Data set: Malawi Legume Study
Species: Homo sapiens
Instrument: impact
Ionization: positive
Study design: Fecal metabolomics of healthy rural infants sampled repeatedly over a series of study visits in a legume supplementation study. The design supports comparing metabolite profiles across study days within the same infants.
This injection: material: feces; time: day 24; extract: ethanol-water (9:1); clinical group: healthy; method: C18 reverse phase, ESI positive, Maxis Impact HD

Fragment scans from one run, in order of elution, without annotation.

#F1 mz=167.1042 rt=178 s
167.1047 ; intensité 61.1
162.0085 ; intensité 20.1
155.0327 ; intensité 11.3
152.0273 ; intensité 5.0
149.0230 ; intensité 8.1
146.0190 ; intensité 9.1
143.9961 ; intensité 46.1
143.9772 ; intensité 8.5
138.9930 ; intensité 6.3
131.0044 ; intensité 5.3
125.9864 ; intensité 33.5
124.0903 ; intensité 8.1
123.1136 ; intensité 6.0
120.9805 ; intensité 32.3
120.0802 ; intensité 8.8
102.9795 ; intensité 14.1
93.0318 ; intensité 6.6
84.9598 ; intensité 100.0

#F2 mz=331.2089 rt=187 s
331.2098 ; intensité 100.0
329.1859 ; intensité 11.5
324.0279 ; intensité 6.3
311.0233 ; intensité 5.7
307.1723 ; intensité 5.9
287.0646 ; intensité 5.2
286.0933 ; intensité 5.0
276.9291 ; intensité 7.0
273.1633 ; intensité 6.1
262.0799 ; intensité 6.1
258.1731 ; intensité 6.8
257.0355 ; intensité 5.7
242.0242 ; intensité 4.8
233.0764 ; intensité 7.0
211.9632 ; intensité 7.6
211.0639 ; intensité 5.4
208.9499 ; intensité 5.9
203.0185 ; intensité 5.0
195.0588 ; intensité 6.5
176.0270 ; intensité 6.1
165.0110 ; intensité 6.5
162.0748 ; intensité 7.6
150.0670 ; intensité 5.9
149.0584 ; intensité 19.4
140.0709 ; intensité 4.6
130.1059 ; intensité 4.8
121.0867 ; intensité 6.5
114.9878 ; intensité 4.4

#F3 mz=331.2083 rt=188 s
331.2091 ; intensité 100.0
329.1913 ; intensité 11.8
323.0843 ; intensité 3.3
312.0650 ; intensité 2.4
304.9163 ; intensité 2.1
301.0761 ; intensité 2.4
298.0161 ; intensité 2.6
297.0759 ; intensité 2.6
294.0914 ; intensité 2.8
290.0281 ; intensité 3.5
289.1394 ; intensité 2.6
289.0140 ; intensité 2.8
287.1926 ; intensité 3.1
283.1065 ; intensité 2.1
258.2093 ; intensité 2.8
258.0373 ; intensité 2.0
253.1389 ; intensité 2.4
243.8642 ; intensité 2.0
243.1263 ; intensité 2.1
222.9130 ; intensité 2.6
221.1000 ; intensité 2.1
202.9820 ; intensité 3.0
199.1153 ; intensité 2.1
149.0527 ; intensité 4.0
126.0913 ; intensité 2.3
119.0480 ; intensité 3.0
105.0334 ; intensité 2.1
100.1110 ; intensité 2.2

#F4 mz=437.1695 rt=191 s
437.1689 ; intensité 100.0
421.1491 ; intensité 11.0
420.1454 ; intensité 16.8
382.0979 ; intensité 8.6
379.1039 ; intensité 21.1
378.0942 ; intensité 20.2
367.8778 ; intensité 8.9
349.0708 ; intensité 25.7
344.0093 ; intensité 9.8
337.8237 ; intensité 8.6
318.0560 ; intensité 22.9
317.1524 ; intensité 9.5
306.0643 ; intensité 9.2
292.0714 ; intensité 9.5
275.0950 ; intensité 9.5
272.0966 ; intensité 8.3
271.1502 ; intensité 7.6
249.1076 ; intensité 11.0
234.0746 ; intensité 8.0
232.8884 ; intensité 8.0
222.0871 ; intensité 10.7
219.0374 ; intensité 8.6
213.0906 ; intensité 8.0
181.0498 ; intensité 7.6
172.9491 ; intensité 7.6
155.0996 ; intensité 9.8
155.0270 ; intensité 8.0
117.9971 ; intensité 8.6

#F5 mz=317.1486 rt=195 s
317.1502 ; intensité 7.1
301.1512 ; intensité 8.2
300.1407 ; intensité 7.6
299.1394 ; intensité 17.2
290.1607 ; intensité 10.4
288.1506 ; intensité 8.5
281.1852 ; intensité 12.3
271.1452 ; intensité 9.8
261.0898 ; intensité 7.1
260.1571 ; intensité 7.1
256.1067 ; intensité 7.9
256.0047 ; intensité 8.7
255.8977 ; intensité 6.8
255.0576 ; intensité 8.5
243.9973 ; intensité 13.4
225.1028 ; intensité 7.4
211.2203 ; intensité 9.0
196.0912 ; intensité 9.0
194.0803 ; intensité 80.3
171.9466 ; intensité 8.7
166.0857 ; intensité 53.6
166.0590 ; intensité 12.0
158.9330 ; intensité 7.4
150.0591 ; intensité 12.6
149.0602 ; intensité 100.0
148.0762 ; intensité 53.3
113.0951 ; intensité 7.1
78.0213 ; intensité 9.0

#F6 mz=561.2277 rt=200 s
561.2310 ; intensité 100.0
559.6288 ; intensité 7.7
552.7061 ; intensité 7.4
544.1901 ; intensité 8.0
518.2689 ; intensité 9.4
505.1822 ; intensité 7.4
505.1562 ; intensité 7.7
498.1313 ; intensité 10.5
492.4396 ; intensité 8.8
488.0278 ; intensité 8.5
477.0066 ; intensité 8.8
473.1092 ; intensité 7.4
466.7477 ; intensité 9.9
442.0622 ; intensité 9.1
424.9597 ; intensité 7.2
421.0519 ; intensité 7.7
392.1733 ; intensité 9.4
380.7266 ; intensité 7.2
335.9517 ; intensité 7.7
320.1022 ; intensité 7.2
319.7919 ; intensité 7.2
307.1587 ; intensité 11.3
283.9754 ; intensité 8.8
230.1057 ; intensité 7.7
229.1525 ; intensité 7.4
189.0963 ; intensité 7.4
187.0393 ; intensité 7.2
164.0713 ; intensité 7.2

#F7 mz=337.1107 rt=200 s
337.1070 ; intensité 100.0
326.1099 ; intensité 1.9
311.9732 ; intensité 2.3
311.0075 ; intensité 3.5
310.9152 ; intensité 3.0
309.9907 ; intensité 2.1
307.9244 ; intensité 2.5
307.0224 ; intensité 1.9
301.1312 ; intensité 2.4
277.1371 ; intensité 1.9
275.2647 ; intensité 3.4
275.0282 ; intensité 1.9
270.8934 ; intensité 3.3
266.0002 ; intensité 3.6
242.1089 ; intensité 2.6
241.1265 ; intensité 3.7
211.9998 ; intensité 3.7
208.0901 ; intensité 3.1
207.9444 ; intensité 3.0
191.9681 ; intensité 1.8
166.0898 ; intensité 1.8
156.0154 ; intensité 3.7
132.9305 ; intensité 2.2
125.0814 ; intensité 2.7
116.0501 ; intensité 2.4
110.0716 ; intensité 3.0
100.0981 ; intensité 3.4
85.0291 ; intensité 1.9

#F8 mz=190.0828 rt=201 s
186.9574 ; intensité 2.9
179.9880 ; intensité 2.5
171.0762 ; intensité 3.0
166.9731 ; intensité 5.3
165.0376 ; intensité 4.1
157.0528 ; intensité 4.3
157.0088 ; intensité 4.1
149.9341 ; intensité 2.9
148.0396 ; intensité 3.3
146.0619 ; intensité 3.5
136.0577 ; intensité 3.8
132.0693 ; intensité 4.5
131.0656 ; intensité 10.7
130.0657 ; intensité 100.0
106.0638 ; intensité 3.3

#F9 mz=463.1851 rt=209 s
463.1881 ; intensité 100.0
442.9756 ; intensité 6.5
439.0702 ; intensité 14.8
436.1481 ; intensité 6.5
429.1880 ; intensité 9.5
410.0088 ; intensité 9.2
403.9528 ; intensité 6.8
403.3407 ; intensité 7.7
376.9742 ; intensité 10.4
376.1328 ; intensité 10.1
351.0480 ; intensité 6.5
345.8581 ; intensité 8.6
337.0865 ; intensité 7.7
316.1594 ; intensité 12.1
310.1027 ; intensité 7.7
298.9098 ; intensité 8.3
278.8671 ; intensité 10.7
268.0902 ; intensité 7.4
264.7722 ; intensité 7.1
246.1203 ; intensité 7.1
231.8820 ; intensité 10.1
225.0728 ; intensité 7.4
185.0954 ; intensité 7.7
159.0268 ; intensité 8.3
157.0969 ; intensité 6.8
149.0598 ; intensité 6.2
137.1098 ; intensité 7.7
124.0763 ; intensité 6.5

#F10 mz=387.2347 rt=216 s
387.2327 ; intensité 100.0
377.1621 ; intensité 22.8
372.2314 ; intensité 19.0
369.1691 ; intensité 15.8
365.0328 ; intensité 17.7
351.0390 ; intensité 19.6
347.6840 ; intensité 14.6
331.0129 ; intensité 15.8
329.6617 ; intensité 16.5
324.6674 ; intensité 34.2
320.9765 ; intensité 15.8
320.9389 ; intensité 13.9
315.9675 ; intensité 16.5
315.1431 ; intensité 17.1
311.1471 ; intensité 20.9
303.1782 ; intensité 15.8
292.1722 ; intensité 16.5
287.9711 ; intensité 15.2
255.9358 ; intensité 33.5
240.1165 ; intensité 17.7
232.1018 ; intensité 13.9
212.9385 ; intensité 19.6
210.0470 ; intensité 13.9
207.0163 ; intensité 15.2
197.0868 ; intensité 20.3
174.9942 ; intensité 22.8
158.9745 ; intensité 14.6
81.0735 ; intensité 18.4

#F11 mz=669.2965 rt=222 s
622.2358 ; intensité 7.1
622.0501 ; intensité 9.8
598.2664 ; intensité 8.2
589.7043 ; intensité 7.5
580.0425 ; intensité 6.4
565.0380 ; intensité 5.5
544.2208 ; intensité 9.1
539.9979 ; intensité 6.4
532.1535 ; intensité 6.4
523.7354 ; intensité 8.0
441.2269 ; intensité 9.3
440.2167 ; intensité 16.6
414.9781 ; intensité 6.8
407.0794 ; intensité 5.9
403.1509 ; intensité 5.5
383.1031 ; intensité 6.1
318.1368 ; intensité 5.5
301.1308 ; intensité 6.6
284.9330 ; intensité 5.9
263.0704 ; intensité 5.5
240.1523 ; intensité 7.7
237.0597 ; intensité 5.9
233.0639 ; intensité 7.7
230.0847 ; intensité 100.0
227.1757 ; intensité 6.6
149.0268 ; intensité 17.5
136.0862 ; intensité 6.8
120.0594 ; intensité 5.5

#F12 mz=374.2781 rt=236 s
374.2747 ; intensité 6.8
357.2698 ; intensité 4.7
356.2670 ; intensité 23.5
355.2625 ; intensité 100.0
355.1829 ; intensité 3.0
338.2571 ; intensité 3.6
337.2504 ; intensité 7.4
295.2433 ; intensité 3.5
261.1855 ; intensité 5.5
259.1746 ; intensité 2.7
247.1692 ; intensité 3.9
245.1558 ; intensité 5.2
229.1568 ; intensité 3.3
215.1802 ; intensité 3.2
213.1645 ; intensité 11.8
189.1606 ; intensité 2.6
187.1507 ; intensité 4.0
185.1325 ; intensité 6.6
175.1473 ; intensité 3.9
173.1332 ; intensité 3.7
171.1181 ; intensité 3.4
167.1080 ; intensité 2.8
161.1315 ; intensité 4.8
159.1161 ; intensité 5.9
147.1178 ; intensité 3.7
145.1000 ; intensité 6.6
133.1012 ; intensité 3.3
119.0831 ; intensité 3.2

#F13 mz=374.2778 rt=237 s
374.2768 ; intensité 12.9
356.2643 ; intensité 39.6
355.2640 ; intensité 100.0
355.2117 ; intensité 6.4
344.0188 ; intensité 4.0
337.2476 ; intensité 10.8
307.3828 ; intensité 4.0
301.2217 ; intensité 4.7
287.9947 ; intensité 4.3
281.2182 ; intensité 5.3
261.1878 ; intensité 7.3
253.0972 ; intensité 4.1
245.1558 ; intensité 4.7
241.1984 ; intensité 8.5
227.1437 ; intensité 6.0
220.1350 ; intensité 4.0
213.1700 ; intensité 4.4
189.1712 ; intensité 4.5
185.1291 ; intensité 3.8
180.0982 ; intensité 5.6
150.1011 ; intensité 5.3
147.1162 ; intensité 8.2
145.1046 ; intensité 5.2
135.1156 ; intensité 7.5
131.0858 ; intensité 5.1
123.1160 ; intensité 5.8
119.0821 ; intensité 4.1
105.0714 ; intensité 5.5

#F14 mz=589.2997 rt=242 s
589.3046 ; intensité 31.5
587.3010 ; intensité 9.0
524.2452 ; intensité 5.3
521.5252 ; intensité 4.6
513.0346 ; intensité 4.1
501.0432 ; intensité 5.0
468.2187 ; intensité 5.4
467.2392 ; intensité 11.8
466.2357 ; intensité 10.6
465.2300 ; intensité 9.3
464.2348 ; intensité 10.0
463.2130 ; intensité 5.3
447.2464 ; intensité 4.8
413.9825 ; intensité 4.5
392.2057 ; intensité 5.2
377.1318 ; intensité 4.1
346.1854 ; intensité 6.1
344.1726 ; intensité 10.4
343.1656 ; intensité 100.0
334.1860 ; intensité 5.6
300.1616 ; intensité 5.7
269.1277 ; intensité 6.8
239.1534 ; intensité 5.7
237.1391 ; intensité 4.4
211.1268 ; intensité 6.6
177.1121 ; intensité 7.2
161.1291 ; intensité 4.4
120.0540 ; intensité 5.4

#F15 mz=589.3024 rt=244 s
589.3076 ; intensité 56.0
545.3452 ; intensité 4.8
543.1925 ; intensité 4.7
506.6017 ; intensité 5.0
468.1946 ; intensité 4.7
467.2357 ; intensité 10.9
466.2242 ; intensité 9.7
465.2244 ; intensité 25.2
464.2201 ; intensité 26.1
464.1714 ; intensité 5.1
463.2032 ; intensité 7.3
462.9294 ; intensité 5.2
453.9499 ; intensité 4.8
407.0671 ; intensité 4.4
406.2125 ; intensité 14.3
405.1995 ; intensité 6.3
375.0032 ; intensité 5.0
348.2001 ; intensité 5.4
346.1911 ; intensité 20.8
345.1665 ; intensité 4.8
344.1656 ; intensité 26.9
343.1653 ; intensité 100.0
333.1780 ; intensité 7.7
299.1354 ; intensité 7.0
297.1606 ; intensité 5.0
283.1557 ; intensité 4.6
168.1695 ; intensité 6.9
138.0674 ; intensité 4.6

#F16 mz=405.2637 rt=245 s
405.2668 ; intensité 100.0
370.2521 ; intensité 12.4
369.2467 ; intensité 48.3
351.2276 ; intensité 29.7
337.9828 ; intensité 8.4
337.2137 ; intensité 9.3
331.9734 ; intensité 9.9
273.1921 ; intensité 8.1
268.1880 ; intensité 20.4
267.0706 ; intensité 10.5
261.1207 ; intensité 8.4
259.1913 ; intensité 10.2
259.1651 ; intensité 9.3
253.1641 ; intensité 19.8
246.9605 ; intensité 8.7
228.1394 ; intensité 10.2
227.1404 ; intensité 18.6
225.1596 ; intensité 8.1
213.1279 ; intensité 8.7
209.1295 ; intensité 9.6
201.0298 ; intensité 14.2
199.1366 ; intensité 9.9
192.9787 ; intensité 8.7
177.1173 ; intensité 10.8
171.1123 ; intensité 16.4
167.1108 ; intensité 9.9
147.0825 ; intensité 9.0
97.0665 ; intensité 14.2

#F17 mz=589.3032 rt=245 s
589.2985 ; intensité 68.9
587.3998 ; intensité 5.4
587.2936 ; intensité 7.8
568.2310 ; intensité 5.5
520.6097 ; intensité 5.4
467.2516 ; intensité 6.9
466.2278 ; intensité 14.9
465.2248 ; intensité 37.4
464.2140 ; intensité 39.8
442.4161 ; intensité 5.8
421.2323 ; intensité 5.5
420.2238 ; intensité 5.2
406.2108 ; intensité 7.2
405.2136 ; intensité 8.0
392.1987 ; intensité 6.1
390.1921 ; intensité 5.5
348.2586 ; intensité 6.4
348.2112 ; intensité 11.0
347.2020 ; intensité 11.2
346.1949 ; intensité 17.3
344.1723 ; intensité 24.5
343.1661 ; intensité 100.0
333.1903 ; intensité 14.2
301.1666 ; intensité 5.1
299.1327 ; intensité 8.3
271.1446 ; intensité 7.3
246.9733 ; intensité 5.4
225.1429 ; intensité 5.1

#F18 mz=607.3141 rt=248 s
607.3071 ; intensité 69.1
605.1760 ; intensité 8.7
587.2985 ; intensité 10.7
571.5980 ; intensité 9.6
542.7112 ; intensité 10.9
534.9417 ; intensité 8.7
484.2821 ; intensité 8.5
482.2242 ; intensité 13.9
474.3026 ; intensité 8.2
445.4755 ; intensité 9.8
439.0724 ; intensité 8.7
421.0851 ; intensité 8.2
390.1406 ; intensité 9.3
362.1303 ; intensité 10.9
359.1566 ; intensité 13.7
357.1444 ; intensité 12.3
341.1475 ; intensité 10.7
292.1698 ; intensité 9.3
291.1723 ; intensité 80.1
274.1603 ; intensité 9.3
273.1778 ; intensité 17.2
239.0265 ; intensité 8.5
234.9995 ; intensité 9.3
221.1396 ; intensité 12.3
167.0905 ; intensité 14.5
166.0876 ; intensité 100.0
166.0465 ; intensité 8.2
148.0740 ; intensité 40.7

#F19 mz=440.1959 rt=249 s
438.2341 ; intensité 9.6
433.9613 ; intensité 9.9
427.6519 ; intensité 8.3
422.8908 ; intensité 7.6
421.0311 ; intensité 8.0
420.3418 ; intensité 8.6
416.0460 ; intensité 14.3
405.0280 ; intensité 10.5
393.0382 ; intensité 9.6
378.0692 ; intensité 8.9
357.2299 ; intensité 14.6
350.0551 ; intensité 8.6
344.0360 ; intensité 8.0
322.9929 ; intensité 7.6
321.0115 ; intensité 7.6
308.0728 ; intensité 24.5
287.1420 ; intensité 14.6
276.2039 ; intensité 8.9
275.0791 ; intensité 8.3
201.0151 ; intensité 10.2
179.0678 ; intensité 7.6
178.0582 ; intensité 26.8
177.0532 ; intensité 100.0
167.9829 ; intensité 11.1
162.0616 ; intensité 8.9
148.0110 ; intensité 9.6
145.0302 ; intensité 23.3
125.0725 ; intensité 8.0

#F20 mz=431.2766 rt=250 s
431.2735 ; intensité 100.0
429.2289 ; intensité 7.7
428.7569 ; intensité 14.0
419.7623 ; intensité 5.7
414.7221 ; intensité 6.3
406.0250 ; intensité 6.8
384.8519 ; intensité 7.7
378.1156 ; intensité 6.6
375.1668 ; intensité 7.4
374.0964 ; intensité 8.1
358.2100 ; intensité 5.9
355.2591 ; intensité 5.5
330.1590 ; intensité 7.2
303.0943 ; intensité 9.4
288.0684 ; intensité 9.2
284.9147 ; intensité 6.3
283.1199 ; intensité 5.9
280.1058 ; intensité 5.7
275.1971 ; intensité 6.8
272.8983 ; intensité 5.7
249.0783 ; intensité 5.5
247.1782 ; intensité 7.7
245.1292 ; intensité 6.6
231.1216 ; intensité 5.7
183.0963 ; intensité 6.3
177.0496 ; intensité 7.7
173.0001 ; intensité 6.1
170.1086 ; intensité 10.5

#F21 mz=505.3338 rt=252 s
505.3359 ; intensité 100.0
486.7428 ; intensité 5.6
459.4374 ; intensité 5.8
456.0787 ; intensité 7.6
446.7268 ; intensité 6.0
432.1821 ; intensité 6.0
429.9342 ; intensité 6.0
408.9064 ; intensité 6.0
407.0637 ; intensité 5.3
399.0657 ; intensité 5.6
386.2256 ; intensité 6.7
358.9376 ; intensité 5.3
357.2379 ; intensité 5.6
306.0260 ; intensité 6.0
301.1524 ; intensité 5.3
279.0939 ; intensité 6.7
238.0552 ; intensité 9.0
217.2145 ; intensité 5.6
202.1750 ; intensité 5.3
197.8448 ; intensité 6.9
191.0801 ; intensité 6.9
185.0829 ; intensité 7.4
171.1185 ; intensité 6.2
161.9975 ; intensité 6.0
152.9009 ; intensité 7.9
127.1100 ; intensité 5.3
93.0666 ; intensité 5.6
86.0974 ; intensité 5.8

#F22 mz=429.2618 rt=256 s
429.2643 ; intensité 100.0
427.2511 ; intensité 7.1
427.2008 ; intensité 6.5
413.0555 ; intensité 11.0
408.9747 ; intensité 7.8
402.6943 ; intensité 8.8
393.4521 ; intensité 11.7
392.8725 ; intensité 9.1
387.9650 ; intensité 6.2
385.0063 ; intensité 7.8
379.0384 ; intensité 9.4
351.9773 ; intensité 7.8
350.9968 ; intensité 7.5
346.9487 ; intensité 10.4
321.1639 ; intensité 8.8
311.1107 ; intensité 9.1
293.2083 ; intensité 6.8
281.0607 ; intensité 10.4
264.8946 ; intensité 5.8
246.0706 ; intensité 8.1
238.9217 ; intensité 7.8
201.0654 ; intensité 6.2
193.0386 ; intensité 7.8
161.0005 ; intensité 5.8
143.1788 ; intensité 9.7
135.1110 ; intensité 6.5
129.0700 ; intensité 8.1
125.9924 ; intensité 7.1

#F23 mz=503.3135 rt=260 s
500.7156 ; intensité 52.9
489.2188 ; intensité 96.1
467.5671 ; intensité 54.9
436.1276 ; intensité 60.8
403.9164 ; intensité 60.8
377.1803 ; intensité 58.8
376.1352 ; intensité 51.0
330.3765 ; intensité 52.9
326.0597 ; intensité 58.8
314.8870 ; intensité 66.6
309.0406 ; intensité 94.1
301.1009 ; intensité 49.0
286.1831 ; intensité 52.9
270.9206 ; intensité 52.9
239.9356 ; intensité 49.0
238.8875 ; intensité 54.9
236.9702 ; intensité 52.9
229.1618 ; intensité 49.0
225.9942 ; intensité 100.0
223.0779 ; intensité 54.9
182.0629 ; intensité 51.0
149.0554 ; intensité 60.8
140.9953 ; intensité 49.0
129.0701 ; intensité 49.0
127.1110 ; intensité 66.6
100.0753 ; intensité 51.0
99.9845 ; intensité 52.9
99.0781 ; intensité 98.0

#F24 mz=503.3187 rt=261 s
503.3184 ; intensité 100.0
501.3126 ; intensité 14.8
501.2737 ; intensité 12.0
500.3123 ; intensité 15.4
495.1749 ; intensité 8.0
490.7559 ; intensité 8.6
450.3517 ; intensité 7.7
444.8802 ; intensité 8.0
429.6902 ; intensité 8.6
425.6535 ; intensité 8.0
424.0762 ; intensité 8.0
423.3935 ; intensité 10.2
421.6700 ; intensité 9.6
416.7627 ; intensité 8.0
399.9755 ; intensité 7.7
384.9030 ; intensité 8.9
312.0967 ; intensité 7.4
309.9731 ; intensité 11.1
306.1510 ; intensité 8.6
303.1328 ; intensité 7.7
296.0421 ; intensité 8.0
285.0581 ; intensité 11.1
210.1262 ; intensité 8.9
195.0271 ; intensité 10.5
187.0414 ; intensité 11.4
162.1097 ; intensité 8.0
117.9977 ; intensité 7.7
99.9893 ; intensité 8.6

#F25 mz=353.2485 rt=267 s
353.2453 ; intensité 100.0
351.1820 ; intensité 7.9
335.2378 ; intensité 8.4
335.1187 ; intensité 8.4
311.1827 ; intensité 6.6
308.0256 ; intensité 7.4
306.1188 ; intensité 6.6
279.9181 ; intensité 9.2
264.8799 ; intensité 8.2
252.1865 ; intensité 9.7
248.1545 ; intensité 7.2
242.9566 ; intensité 6.6
239.1784 ; intensité 11.5
229.1217 ; intensité 6.6
214.9165 ; intensité 9.5
213.1601 ; intensité 8.4
200.1447 ; intensité 7.7
198.0914 ; intensité 6.6
195.1152 ; intensité 6.6
193.1263 ; intensité 6.6
169.1026 ; intensité 11.0
161.1311 ; intensité 8.7
157.1016 ; intensité 7.4
156.0939 ; intensité 6.6
135.0847 ; intensité 7.7
131.0872 ; intensité 7.2
117.0514 ; intensité 8.2
105.0691 ; intensité 17.4

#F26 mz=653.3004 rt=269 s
653.2960 ; intensité 21.9
609.0332 ; intensité 6.2
575.4594 ; intensité 5.6
559.9377 ; intensité 8.6
553.1043 ; intensité 6.0
441.2229 ; intensité 37.0
441.0114 ; intensité 10.6
440.2226 ; intensité 100.0
414.3606 ; intensité 8.6
408.0203 ; intensité 5.8
359.0320 ; intensité 6.7
337.1076 ; intensité 16.8
321.1440 ; intensité 10.4
299.1355 ; intensité 8.5
282.1112 ; intensité 7.4
275.1347 ; intensité 7.9
259.1728 ; intensité 6.3
259.1410 ; intensité 14.3
225.0159 ; intensité 5.8
214.0896 ; intensité 24.5
186.0978 ; intensité 7.1
165.1004 ; intensité 6.9
147.0673 ; intensité 7.2
146.0596 ; intensité 31.6
139.0938 ; intensité 5.8
138.0905 ; intensité 16.6
104.0530 ; intensité 9.2
83.0487 ; intensité 10.9

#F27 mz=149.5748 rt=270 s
136.9928 ; intensité 100.0
132.0032 ; intensité 72.7
130.9661 ; intensité 54.6
126.9932 ; intensité 78.8
126.0156 ; intensité 84.8
119.0176 ; intensité 84.8
116.0005 ; intensité 66.7
115.0065 ; intensité 60.6
108.0396 ; intensité 84.8
107.9307 ; intensité 48.5
98.9997 ; intensité 69.7

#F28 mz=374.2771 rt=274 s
374.2767 ; intensité 9.6
357.2717 ; intensité 4.1
356.2659 ; intensité 28.5
355.2635 ; intensité 100.0
337.2514 ; intensité 5.7
319.2417 ; intensité 2.0
273.1848 ; intensité 4.0
255.2090 ; intensité 3.0
254.2025 ; intensité 6.7
247.1703 ; intensité 2.9
245.1546 ; intensité 8.3
239.1797 ; intensité 10.2
227.1785 ; intensité 4.4
227.1418 ; intensité 2.2
213.1631 ; intensité 6.1
211.1473 ; intensité 2.1
199.1485 ; intensité 6.0
185.1331 ; intensité 3.1
173.1337 ; intensité 2.1
171.1171 ; intensité 2.8
161.1325 ; intensité 2.4
159.1176 ; intensité 4.7
157.1018 ; intensité 2.1
147.1159 ; intensité 2.5
145.1012 ; intensité 4.8
133.1015 ; intensité 3.0
131.0864 ; intensité 2.5
119.0850 ; intensité 3.5

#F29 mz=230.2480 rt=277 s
230.2456 ; intensité 100.0
223.9132 ; intensité 6.0
212.2361 ; intensité 9.7
205.0601 ; intensité 11.0
190.9933 ; intensité 5.7
153.0581 ; intensité 5.7
149.1257 ; intensité 10.0
121.1025 ; intensité 6.7
83.0471 ; intensité 7.7
83.0210 ; intensité 9.3

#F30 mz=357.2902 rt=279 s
355.2671 ; intensité 100.0
354.1377 ; intensité 9.0
343.1607 ; intensité 15.3
340.8344 ; intensité 8.7
339.0038 ; intensité 11.4
337.2166 ; intensité 7.8
319.0885 ; intensité 9.0
312.6869 ; intensité 18.0
300.1647 ; intensité 10.5
262.1880 ; intensité 8.4
259.1895 ; intensité 7.8
255.2032 ; intensité 7.8
245.1078 ; intensité 8.4
215.1835 ; intensité 15.6
211.1523 ; intensité 9.3
197.1222 ; intensité 7.8
195.0319 ; intensité 9.6
192.0777 ; intensité 8.4
175.1499 ; intensité 13.2
166.0785 ; intensité 11.1
161.1303 ; intensité 14.4
159.1192 ; intensité 14.7
158.9192 ; intensité 9.6
141.9937 ; intensité 8.1
136.9095 ; intensité 8.1
135.1175 ; intensité 19.2
133.1024 ; intensité 7.8
81.0676 ; intensité 10.5
